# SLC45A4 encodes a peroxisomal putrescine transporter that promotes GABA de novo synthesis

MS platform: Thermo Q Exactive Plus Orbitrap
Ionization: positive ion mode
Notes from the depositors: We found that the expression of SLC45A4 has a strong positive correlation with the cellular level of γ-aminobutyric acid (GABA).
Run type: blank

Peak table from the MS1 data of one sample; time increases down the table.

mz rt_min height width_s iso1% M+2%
309.283 6.01 3.1e4 3 - -
180.044 6.01 3.0e4 4 - -
228.072 6.02 8.3e4 66 - -
123.040 6.02 7.1e4 46 - -
344.227 6.02 3.5e4 8 - -
155.106 6.02 3.4e4 5 - -
224.051 6.02 4.7e4 96 - -
310.061 6.02 4.2e4 16 - -
98.060 6.02 3.3e4 8 - -
141.066 6.02 3.0e4 2 - -
139.018 6.03 1.8e5 100 - -
245.067 6.03 4.7e4 58 - -
122.547 6.03 3.7e4 3 - -
180.138 6.03 3.3e4 12 - -
144.102 6.03 3.3e4 16 - -
189.018 6.04 8.4e4 102 - -
301.007 6.04 4.1e4 7 - -
73.077 6.04 4.1e4 16 - -
138.027 6.04 3.8e4 11 - -
328.036 6.04 3.5e4 5 - -
165.118 6.04 3.3e4 5 - -
357.988 6.04 3.1e4 4 - -
256.964 6.04 1.4e5 93 - -
204.053 6.04 1.1e5 96 - -
326.021 6.04 8.6e4 95 - -
310.043 6.04 8.5e4 65 - -
481.028 6.04 5.7e4 41 - -
202.000 6.04 5.0e4 100 - -
133.134 6.04 4.0e4 19 - -
220.059 6.04 3.7e4 14 - -
179.128 6.04 3.4e4 8 - -
365.018 6.04 3.0e4 3 - -
455.980 6.05 1.4e5 49 - -
224.088 6.05 7.3e4 62 - -
257.192 6.05 3.9e4 4 - -
167.106 6.05 3.9e4 4 - -
302.196 6.05 3.5e4 2 - -
266.955 6.05 3.2e4 2 - -
427.983 6.05 3.2e4 2 - -
296.206 6.05 3.1e4 3 - -
